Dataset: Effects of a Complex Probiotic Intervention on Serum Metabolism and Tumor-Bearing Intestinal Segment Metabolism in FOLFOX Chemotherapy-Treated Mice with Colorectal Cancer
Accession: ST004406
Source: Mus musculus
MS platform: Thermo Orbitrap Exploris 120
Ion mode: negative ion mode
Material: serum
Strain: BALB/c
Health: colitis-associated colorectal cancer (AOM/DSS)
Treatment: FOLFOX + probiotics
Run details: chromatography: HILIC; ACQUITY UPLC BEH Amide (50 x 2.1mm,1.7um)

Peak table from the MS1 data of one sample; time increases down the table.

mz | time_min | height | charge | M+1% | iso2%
365.088 | 1.69 | 3.3e5 | - | - | -
99.045 | 1.69 | 3.3e5 | - | - | -
171.056 | 1.69 | 3.1e5 | - | - | -
901.542 | 1.69 | 3.0e5 | - | - | -
271.154 | 1.69 | 3.0e5 | - | - | -
296.099 | 1.69 | 2.9e5 | - | - | -
690.562 | 1.69 | 2.9e5 | - | - | -
822.511 | 1.69 | 2.8e5 | - | - | -
821.507 | 1.69 | 2.8e5 | - | - | -
142.050 | 1.69 | 2.1e5 | - | - | -
857.513 | 1.69 | 1.9e5 | - | - | -
94.294 | 1.69 | 1.8e5 | - | - | -
83.506 | 1.69 | 1.7e5 | - | - | -
211.001 | 1.69 | 1.6e5 | - | - | -
129.019 | 1.70 | 1.7e6 | - | - | -
226.011 | 1.70 | 1.6e6 | - | - | -
883.613 | 1.70 | 1.6e6 | 1 | 61 | -
283.190 | 1.70 | 1.6e6 | - | - | -
82.282 | 1.70 | 9.7e5 | - | - | -
84.951 | 1.70 | 8.7e5 | - | - | -
141.980 | 1.70 | 6.5e5 | - | - | -
122.975 | 1.70 | 6.2e5 | - | - | -
228.008 | 1.70 | 5.2e5 | - | - | -
170.081 | 1.70 | 5.1e5 | - | - | -
919.590 | 1.70 | 4.9e5 | - | - | -
74.024 | 1.70 | 4.0e5 | - | - | -
85.029 | 1.70 | 3.7e5 | - | - | -
852.537 | 1.70 | 2.7e5 | - | - | -
254.014 | 1.70 | 2.6e5 | - | - | -
115.003 | 1.70 | 2.5e5 | - | - | -
863.626 | 1.70 | 2.2e5 | - | - | -
198.017 | 1.70 | 2.2e5 | - | - | -
261.019 | 1.70 | 1.5e5 | - | - | -
102.019 | 1.70 | 1.4e5 | - | - | -
833.634 | 1.71 | 1.5e6 | 1 | 56 | 41
871.687 | 1.71 | 1.1e6 | 1 | 51 | -
293.174 | 1.71 | 1.0e6 | - | - | -
263.058 | 1.71 | 8.9e5 | - | - | -
831.618 | 1.71 | 8.9e5 | - | - | -
136.891 | 1.71 | 8.5e5 | - | - | -
129.055 | 1.71 | 8.4e5 | - | - | -
869.668 | 1.71 | 7.1e5 | 1 | 55 | -
451.089 | 1.71 | 6.1e5 | - | - | -
813.607 | 1.71 | 4.3e5 | - | - | -
838.482 | 1.71 | 4.2e5 | - | - | -
329.151 | 1.71 | 2.7e5 | - | - | -
184.385 | 1.71 | 2.5e5 | - | - | -
154.036 | 1.71 | 2.2e5 | - | - | -
117.928 | 1.71 | 1.7e5 | - | - | -
243.170 | 1.71 | 1.6e5 | - | - | -
785.577 | 1.72 | 2.0e6 | 1 | 43 | -
298.069 | 1.72 | 1.7e6 | 1 | 16 | 31
267.107 | 1.72 | 1.2e6 | - | - | -
815.625 | 1.72 | 8.4e5 | 1 | 56 | 28
242.996 | 1.72 | 8.2e5 | - | - | -
81.724 | 1.72 | 6.7e5 | - | - | -
103.034 | 1.72 | 6.4e5 | - | - | -
468.102 | 1.72 | 6.3e5 | - | - | -
893.582 | 1.72 | 3.4e5 | 1 | 50 | -
392.209 | 1.72 | 3.3e5 | - | - | -
801.610 | 1.72 | 3.2e5 | - | - | -
87.511 | 1.72 | 3.1e5 | - | - | -
299.185 | 1.72 | 3.0e5 | - | - | -
185.042 | 1.72 | 2.9e5 | - | - | -
818.642 | 1.72 | 2.1e5 | - | - | -
121.029 | 1.72 | 2.0e5 | - | - | -
223.996 | 1.72 | 2.0e5 | - | - | -
541.255 | 1.72 | 1.9e5 | - | - | -
197.031 | 1.72 | 1.6e5 | - | - | -
902.549 | 1.72 | 1.4e5 | - | - | -
76.393 | 1.72 | 1.4e5 | - | - | -
245.011 | 1.73 | 1.7e6 | - | - | -
761.648 | 1.73 | 1.4e6 | - | - | -
87.735 | 1.73 | 7.0e5 | - | - | -
685.523 | 1.73 | 6.7e5 | - | - | -
131.034 | 1.73 | 6.4e5 | - | - | -
761.696 | 1.73 | 5.1e5 | - | - | -
716.574 | 1.73 | 4.3e5 | - | - | -
499.245 | 1.73 | 4.0e5 | - | - | -
803.628 | 1.73 | 3.9e5 | - | - | -
773.576 | 1.73 | 3.6e5 | 1 | 67 | -
87.846 | 1.73 | 3.4e5 | - | - | -
81.836 | 1.73 | 3.0e5 | - | - | -
381.145 | 1.73 | 2.4e5 | - | - | -
947.572 | 1.73 | 2.2e5 | - | - | -
116.972 | 1.73 | 2.1e5 | - | - | -
251.095 | 1.73 | 2.1e5 | - | - | -
141.016 | 1.74 | 1.2e6 | - | - | -
280.235 | 1.74 | 1.1e6 | - | - | -
112.985 | 1.74 | 8.2e5 | - | - | -
87.045 | 1.74 | 6.1e5 | - | - | -
147.066 | 1.74 | 5.0e5 | - | - | -
345.169 | 1.74 | 4.8e5 | - | - | -
89.512 | 1.74 | 3.9e5 | - | - | -
538.292 | 1.74 | 3.4e5 | - | - | -
833.565 | 1.74 | 2.8e5 | - | - | -
859.599 | 1.74 | 2.6e5 | - | - | -
297.242 | 1.74 | 2.5e5 | - | - | -
821.540 | 1.74 | 2.1e5 | - | - | -
311.167 | 1.74 | 2.1e5 | - | - | -
241.216 | 1.74 | 1.8e5 | - | - | -
89.623 | 1.74 | 1.7e5 | - | - | -
82.393 | 1.74 | 1.7e5 | - | - | -
279.222 | 1.74 | 1.5e5 | - | - | -
256.235 | 1.75 | 1.5e6 | - | - | -
182.075 | 1.75 | 1.4e6 | - | - | -
178.050 | 1.75 | 1.3e6 | - | - | -
180.033 | 1.75 | 1.2e6 | - | - | -
219.058 | 1.75 | 8.6e5 | - | - | -
923.593 | 1.75 | 7.6e5 | 1 | 57 | -
605.297 | 1.75 | 7.2e5 | - | - | -
819.538 | 1.75 | 7.0e5 | - | - | -
859.554 | 1.75 | 4.5e5 | 1 | 67 | -
835.511 | 1.75 | 4.0e5 | 1 | 49 | -
913.674 | 1.75 | 2.2e5 | - | - | -
891.565 | 1.75 | 2.0e5 | - | - | -
84.954 | 1.75 | 1.5e5 | - | - | -
176.038 | 1.76 | 1.6e6 | - | - | -
843.579 | 1.76 | 1.2e6 | - | - | -
188.092 | 1.76 | 1.0e6 | - | - | -
84.843 | 1.76 | 9.1e5 | - | - | -
750.538 | 1.76 | 7.8e5 | - | - | -
84.396 | 1.76 | 7.8e5 | - | - | -
744.561 | 1.76 | 7.5e5 | 1 | 44 | -
73.029 | 1.76 | 7.2e5 | - | - | -
84.508 | 1.76 | 3.5e5 | - | - | -
190.396 | 1.76 | 2.8e5 | - | - | -
898.540 | 1.76 | 2.2e5 | - | - | -
151.947 | 1.76 | 1.4e5 | - | - | -
163.060 | 1.78 | 1.7e6 | - | - | -
317.159 | 1.78 | 4.8e5 | - | - | -
874.663 | 1.78 | 3.6e5 | - | - | -
181.086 | 1.78 | 3.5e5 | - | - | -
83.063 | 1.78 | 2.9e5 | - | - | -
208.060 | 1.78 | 2.8e5 | - | - | -
783.560 | 1.78 | 1.6e5 | - | - | -
531.315 | 1.79 | 6.4e5 | - | - | -
673.524 | 1.79 | 6.1e5 | 1 | 30 | -
686.529 | 1.79 | 5.1e5 | - | - | -
223.046 | 1.79 | 4.3e5 | - | - | -
640.414 | 1.79 | 3.9e5 | - | - | -
130.087 | 1.79 | 2.7e5 | - | - | -
277.216 | 1.79 | 2.2e5 | - | - | -
671.371 | 1.79 | 1.4e5 | - | - | -
801.572 | 1.80 | 9.6e5 | 1 | 37 | -
640.467 | 1.80 | 6.5e5 | - | - | -
789.571 | 1.80 | 6.4e5 | - | - | -
699.541 | 1.80 | 6.0e5 | - | - | -
630.483 | 1.80 | 5.1e5 | - | - | -
1139.828 | 1.80 | 3.8e5 | - | - | -
507.249 | 1.80 | 3.7e5 | - | - | -
404.255 | 1.80 | 3.3e5 | - | - | -
675.481 | 1.80 | 3.1e5 | - | - | -
151.039 | 1.80 | 2.7e5 | - | - | -
77.951 | 1.80 | 2.6e5 | - | - | -
334.160 | 1.80 | 1.9e5 | - | - | -
729.589 | 1.80 | 1.9e5 | - | - | -
529.299 | 1.81 | 1.3e6 | - | - | -
137.058 | 1.81 | 1.2e6 | - | - | -
76.970 | 1.81 | 9.3e5 | - | - | -
245.092 | 1.81 | 8.3e5 | - | - | -
668.353 | 1.81 | 8.2e5 | - | - | -
658.334 | 1.81 | 6.3e5 | - | - | -
598.312 | 1.81 | 6.3e5 | - | - | -
95.980 | 1.81 | 4.3e5 | - | - | -
628.469 | 1.81 | 4.0e5 | - | - | -
298.183 | 1.81 | 3.2e5 | - | - | -
564.307 | 1.81 | 3.1e5 | - | - | -
153.032 | 1.81 | 2.6e5 | - | - | -
521.360 | 1.82 | 1.5e6 | - | - | -
542.323 | 1.82 | 1.2e6 | 1 | 33 | -
522.354 | 1.82 | 1.2e6 | 1 | 26 | -
492.344 | 1.82 | 7.1e5 | - | - | -
139.037 | 1.82 | 6.4e5 | - | - | -
644.354 | 1.82 | 5.8e5 | - | - | -
1101.658 | 1.82 | 3.7e5 | - | - | -
401.208 | 1.82 | 3.7e5 | - | - | -
213.044 | 1.82 | 3.5e5 | - | - | -
574.313 | 1.82 | 3.3e5 | - | - | -
1004.598 | 1.82 | 3.3e5 | - | - | -
606.324 | 1.82 | 3.3e5 | - | - | -
634.334 | 1.82 | 3.2e5 | - | - | -
393.240 | 1.82 | 3.0e5 | - | - | -
1103.657 | 1.82 | 2.9e5 | - | - | -
775.555 | 1.82 | 2.9e5 | - | - | -
492.307 | 1.82 | 2.4e5 | - | - | -
463.281 | 1.83 | 2.0e6 | 1 | 25 | -
666.468 | 1.83 | 1.7e6 | 1 | 36 | -
190.053 | 1.83 | 1.7e6 | - | - | -
626.398 | 1.83 | 1.5e6 | 1 | 35 | 17
642.426 | 1.83 | 1.0e6 | 1 | 33 | 37
622.370 | 1.83 | 1.0e6 | 1 | 31 | -
960.626 | 1.83 | 9.7e5 | 1 | 47 | -
119.016 | 1.83 | 9.1e5 | - | - | -
423.250 | 1.83 | 8.4e5 | - | - | -
459.250 | 1.83 | 7.9e5 | 1 | 39 | -
576.365 | 1.83 | 7.1e5 | 1 | 39 | -
307.094 | 1.83 | 6.0e5 | - | - | -
493.328 | 1.83 | 5.2e5 | - | - | -
1045.714 | 1.83 | 5.2e5 | 1 | 51 | -
616.290 | 1.83 | 5.2e5 | - | - | -
215.023 | 1.83 | 5.2e5 | - | - | -
461.266 | 1.83 | 4.6e5 | - | - | -
958.610 | 1.83 | 4.5e5 | - | - | -
1084.693 | 1.83 | 4.3e5 | - | - | -
131.071 | 1.83 | 4.3e5 | - | - | -
646.369 | 1.83 | 3.8e5 | - | - | -
514.305 | 1.83 | 3.8e5 | - | - | -
744.391 | 1.83 | 3.7e5 | - | - | -
183.015 | 1.83 | 3.5e5 | - | - | -
152.992 | 1.83 | 2.4e5 | - | - | -
818.587 | 1.83 | 2.2e5 | - | - | -
507.328 | 1.83 | 2.1e5 | - | - | -
583.337 | 1.84 | 1.7e6 | - | - | -
1079.668 | 1.84 | 1.2e6 | 1 | 80 | -
97.040 | 1.84 | 1.2e6 | - | - | -
1077.652 | 1.84 | 1.1e6 | 1 | 71 | -
115.040 | 1.84 | 8.3e5 | - | - | -
620.355 | 1.84 | 7.1e5 | - | - | -
614.394 | 1.84 | 5.7e5 | - | - | -
518.324 | 1.84 | 4.7e5 | - | - | -
956.596 | 1.84 | 4.7e5 | - | - | -
1108.708 | 1.84 | 4.4e5 | - | - | -
517.254 | 1.84 | 4.3e5 | - | - | -
254.014 | 1.84 | 4.0e5 | - | - | -
582.424 | 1.84 | 4.0e5 | - | - | -
652.453 | 1.84 | 3.5e5 | - | - | -
262.092 | 1.84 | 3.1e5 | - | - | -
257.011 | 1.84 | 2.8e5 | - | - | -
259.012 | 1.84 | 1.7e5 | - | - | -
552.365 | 1.85 | 1.6e6 | 1 | 27 | -
638.437 | 1.85 | 1.5e6 | 1 | 37 | -
216.123 | 1.85 | 1.4e6 | - | - | -
544.315 | 1.85 | 1.3e6 | 1 | 27 | 34
538.350 | 1.85 | 1.1e6 | - | - | -
1051.635 | 1.85 | 9.2e5 | - | - | -
596.355 | 1.85 | 8.2e5 | - | - | -
932.596 | 1.85 | 7.0e5 | - | - | -
494.323 | 1.85 | 6.8e5 | - | - | -
1050.629 | 1.85 | 5.3e5 | - | - | -
705.514 | 1.85 | 4.5e5 | - | - | -
1017.684 | 1.85 | 4.0e5 | - | - | -
146.965 | 1.85 | 3.7e5 | - | - | -
928.564 | 1.85 | 3.5e5 | - | - | -
664.452 | 1.85 | 3.4e5 | - | - | -
273.170 | 1.85 | 3.1e5 | - | - | -
785.420 | 1.85 | 2.8e5 | - | - | -
840.574 | 1.85 | 2.6e5 | - | - | -
570.338 | 1.85 | 2.5e5 | - | - | -
177.040 | 1.85 | 2.5e5 | - | - | -
235.972 | 1.85 | 2.2e5 | - | - | -
112.015 | 1.85 | 2.1e5 | - | - | -
110.035 | 1.85 | 1.9e5 | - | - | -
641.415 | 1.85 | 1.7e5 | - | - | -
598.371 | 1.86 | 1.6e6 | 1 | 36 | -
580.323 | 1.86 | 1.3e6 | - | - | -
1052.642 | 1.86 | 1.2e6 | - | - | -
262.059 | 1.86 | 9.4e5 | - | - | -
201.025 | 1.86 | 6.2e5 | - | - | -
155.001 | 1.86 | 6.0e5 | - | - | -
604.233 | 1.86 | 4.6e5 | - | - | -
904.562 | 1.86 | 4.0e5 | - | - | -
1076.642 | 1.86 | 3.9e5 | - | - | -
612.301 | 1.86 | 3.9e5 | - | - | -
660.347 | 1.86 | 3.9e5 | - | - | -
864.573 | 1.86 | 3.4e5 | - | - | -
716.360 | 1.86 | 3.1e5 | - | - | -
571.335 | 1.86 | 2.9e5 | - | - | -
570.366 | 1.86 | 2.2e5 | - | - | -
781.389 | 1.86 | 1.9e5 | - | - | -
88.004 | 1.86 | 1.9e5 | - | - | -
1073.679 | 1.87 | 1.9e6 | 1 | 52 | -
504.307 | 1.87 | 1.2e6 | 1 | 34 | -
636.347 | 1.87 | 1.1e6 | - | - | -
995.606 | 1.87 | 1.1e6 | 1 | 59 | -
1043.606 | 1.87 | 8.3e5 | 1 | 79 | -
652.320 | 1.87 | 7.4e5 | - | - | -
286.103 | 1.87 | 7.2e5 | - | - | -
138.055 | 1.87 | 6.6e5 | - | - | -
156.990 | 1.87 | 6.1e5 | - | - | -
757.388 | 1.87 | 5.8e5 | - | - | -
781.434 | 1.87 | 4.7e5 | 1 | 48 | -
844.604 | 1.87 | 4.3e5 | - | - | -
158.060 | 1.87 | 3.6e5 | - | - | -
588.258 | 1.87 | 3.4e5 | - | - | -
528.285 | 1.87 | 3.3e5 | - | - | -
123.901 | 1.87 | 3.2e5 | - | - | -
612.260 | 1.87 | 3.0e5 | - | - | -
264.056 | 1.87 | 2.9e5 | - | - | -
868.604 | 1.87 | 2.3e5 | - | - | -
154.947 | 1.87 | 2.0e5 | - | - | -
295.227 | 1.87 | 2.0e5 | - | - | -
121.029 | 1.87 | 1.8e5 | - | - | -
305.247 | 1.87 | 1.4e5 | - | - | -
1091.606 | 1.89 | 1.6e6 | - | - | -
462.297 | 1.89 | 1.6e6 | 1 | 23 | -
1067.606 | 1.89 | 9.5e5 | - | - | -
610.406 | 1.89 | 8.2e5 | - | - | -
1145.681 | 1.89 | 8.0e5 | 1 | 78 | -
552.330 | 1.89 | 7.8e5 | - | - | -
670.370 | 1.89 | 7.8e5 | - | - | -
708.347 | 1.89 | 6.7e5 | - | - | -
327.232 | 1.89 | 5.4e5 | - | - | -
1124.637 | 1.89 | 5.3e5 | - | - | -
659.510 | 1.89 | 4.5e5 | - | - | -
244.082 | 1.89 | 4.2e5 | - | - | -
211.108 | 1.89 | 4.1e5 | - | - | -
522.260 | 1.89 | 3.2e5 | - | - | -
146.027 | 1.89 | 3.0e5 | - | - | -
609.328 | 1.89 | 2.8e5 | - | - | -
887.681 | 1.89 | 2.5e5 | - | - | -
677.485 | 1.89 | 2.4e5 | - | - | -
147.029 | 1.89 | 2.4e5 | - | - | -
95.025 | 1.89 | 1.6e5 | - | - | -
552.307 | 1.90 | 1.8e6 | 1 | 38 | -
608.391 | 1.90 | 1.6e6 | 1 | 29 | -
1125.654 | 1.90 | 1.4e6 | - | - | -
98.024 | 1.90 | 8.9e5 | - | - | -
1023.636 | 1.90 | 7.2e5 | 1 | 52 | -
1193.672 | 1.90 | 7.0e5 | 1 | 64 | -
572.347 | 1.90 | 6.6e5 | - | - | -
179.031 | 1.90 | 3.8e5 | - | - | -
975.638 | 1.90 | 3.5e5 | - | - | -
498.260 | 1.90 | 3.3e5 | - | - | -
612.330 | 1.90 | 2.7e5 | - | - | -
664.378 | 1.91 | 1.3e6 | - | - | -
605.321 | 1.91 | 1.3e6 | - | - | -
528.306 | 1.91 | 9.5e5 | - | - | -
1127.657 | 1.91 | 8.1e5 | - | - | -
905.515 | 1.91 | 6.0e5 | - | - | -
99.045 | 1.91 | 6.0e5 | - | - | -
630.373 | 1.91 | 4.3e5 | - | - | -
205.028 | 1.91 | 4.3e5 | - | - | -
106.041 | 1.91 | 3.3e5 | - | - | -
321.073 | 1.91 | 3.2e5 | - | - | -
289.119 | 1.91 | 2.5e5 | - | - | -
656.354 | 1.91 | 2.5e5 | - | - | -
294.178 | 1.91 | 2.4e5 | - | - | -
80.965 | 1.91 | 2.1e5 | - | - | -
565.360 | 1.92 | 1.3e6 | - | - | -
176.038 | 1.92 | 1.2e6 | - | - | -
606.375 | 1.92 | 1.1e6 | 1 | 33 | -
718.355 | 1.92 | 8.1e5 | - | - | -
680.352 | 1.92 | 6.9e5 | - | - | -
594.374 | 1.92 | 5.0e5 | - | - | -
145.595 | 1.92 | 4.9e5 | - | - | -
113.024 | 1.92 | 3.8e5 | - | - | -
396.102 | 1.92 | 3.1e5 | - | - | -
101.061 | 1.93 | 1.6e6 | - | - | -
101.172 | 1.93 | 9.3e5 | - | - | -
122.860 | 1.93 | 5.0e5 | - | - | -
219.174 | 1.93 | 4.2e5 | - | - | -
520.245 | 1.93 | 3.4e5 | - | - | -
221.389 | 1.94 | 1.9e6 | - | - | -
98.729 | 1.94 | 1.9e6 | - | - | -
895.530 | 1.94 | 1.2e6 | - | - | -
221.640 | 1.94 | 1.1e6 | - | - | -
283.067 | 1.94 | 4.9e5 | - | - | -
283.254 | 1.94 | 2.9e5 | - | - | -
514.283 | 1.95 | 1.8e6 | 1 | 55 | -
672.370 | 1.95 | 1.5e6 | - | - | -
600.328 | 1.95 | 9.9e5 | - | - | -
496.245 | 1.95 | 8.5e5 | - | - | -
96.837 | 1.95 | 8.3e5 | - | - | -
1091.722 | 1.95 | 7.4e5 | 1 | 90 | -
854.494 | 1.95 | 4.8e5 | - | - | -
610.371 | 1.95 | 3.9e5 | - | - | -
269.247 | 1.95 | 2.7e5 | - | - | -
506.324 | 1.96 | 1.8e6 | 1 | 34 | -
152.023 | 1.96 | 1.4e6 | - | - | -
806.493 | 1.96 | 8.1e5 | - | - | -
830.494 | 1.96 | 7.5e5 | - | - | -
544.315 | 1.96 | 6.2e5 | - | - | -
1063.689 | 1.97 | 1.8e6 | 1 | 58 | -
855.497 | 1.97 | 1.8e6 | 1 | 57 | -
576.329 | 1.97 | 1.7e6 | 1 | 37 | -
782.493 | 1.97 | 1.5e6 | - | - | -
788.414 | 1.97 | 1.3e6 | - | - | -
494.322 | 1.97 | 9.1e5 | - | - | -
75.146 | 1.97 | 7.9e5 | - | - | -
808.506 | 1.97 | 5.3e5 | - | - | -
435.250 | 1.97 | 4.2e5 | - | - | -
221.066 | 1.97 | 1.8e5 | - | - | -
537.328 | 1.98 | 1.7e6 | - | - | -
95.504 | 1.98 | 1.6e6 | - | - | -
566.344 | 1.98 | 9.0e5 | - | - | -
254.033 | 1.98 | 5.3e5 | - | - | -
119.298 | 1.98 | 4.6e5 | - | - | -
113.290 | 1.98 | 4.3e5 | - | - | -
914.434 | 1.98 | 2.7e5 | - | - | -
131.070 | 1.98 | 2.5e5 | - | - | -
792.356 | 1.99 | 1.7e6 | 1 | 52 | -
119.034 | 1.99 | 1.7e6 | - | - | -
768.356 | 1.99 | 1.6e6 | 1 | 42 | -
116.631 | 1.99 | 1.6e6 | - | - | -
831.499 | 1.99 | 1.5e6 | 1 | 54 | -
409.234 | 1.99 | 1.4e6 | - | - | -
138.587 | 1.99 | 8.6e5 | - | - | -
116.742 | 1.99 | 8.4e5 | - | - | -
522.260 | 1.99 | 8.3e5 | - | - | -
